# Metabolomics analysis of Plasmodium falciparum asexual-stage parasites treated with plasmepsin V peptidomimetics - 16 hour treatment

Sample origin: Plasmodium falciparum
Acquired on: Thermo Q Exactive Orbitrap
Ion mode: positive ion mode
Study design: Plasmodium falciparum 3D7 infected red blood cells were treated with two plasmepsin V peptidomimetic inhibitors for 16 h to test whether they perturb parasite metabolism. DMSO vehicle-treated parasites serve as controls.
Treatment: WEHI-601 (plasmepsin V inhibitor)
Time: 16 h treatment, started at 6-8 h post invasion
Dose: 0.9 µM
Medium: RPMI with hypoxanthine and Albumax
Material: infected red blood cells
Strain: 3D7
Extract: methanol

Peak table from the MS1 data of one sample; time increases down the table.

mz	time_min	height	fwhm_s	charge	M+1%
259.938	26.68	5.8e4	267	-	-
303.928	26.70	6.5e4	264	-	-
748.743	26.96	5.6e4	146	-	-
96.957	27.04	3.7e4	4	-	-
96.957	27.13	5.5e4	5	-	-
281.920	27.15	5.8e4	31	-	-
362.823	27.18	4.7e4	10	-	-
380.834	27.18	4.1e4	12	-	-
428.794	27.18	3.9e4	11	-	-
236.897	27.20	1.0e5	14	-	-
96.957	27.20	6.4e4	6	-	-
137.984	27.20	5.0e4	29	-	-
302.868	27.21	9.3e4	11	-	-
320.879	27.21	5.0e4	11	-	-
280.886	27.21	4.0e4	13	-	-
346.858	27.21	3.6e4	8	-	-
162.929	27.25	2.1e5	21	-	-
434.812	27.25	8.2e4	12	-	-
368.840	27.25	7.7e4	10	-	-
386.851	27.25	4.7e4	11	-	-
202.921	27.27	2.5e5	18	-	-
474.804	27.28	6.4e4	10	-	-
268.893	27.30	2.4e5	17	-	-
540.776	27.30	4.8e4	13	-	-
384.838	27.30	4.0e4	13	-	-
352.875	27.32	7.5e4	13	-	-
96.957	27.32	6.2e4	11	-	-
387.846	27.32	4.6e4	12	-	-
418.847	27.32	4.1e4	13	-	-
374.857	27.33	1.3e5	13	-	-
334.864	27.33	7.5e4	14	-	-
396.865	27.33	3.9e4	14	-	-
301.879	27.33	3.8e4	11	-	-
281.883	27.33	3.7e4	12	-	-
354.860	27.33	3.7e4	10	-	-
308.885	27.35	1.2e5	14	-	-
440.828	27.35	8.3e4	13	-	-
414.850	27.35	6.1e4	14	-	-
480.819	27.35	5.3e4	13	-	-
546.793	27.37	7.1e4	13	-	-
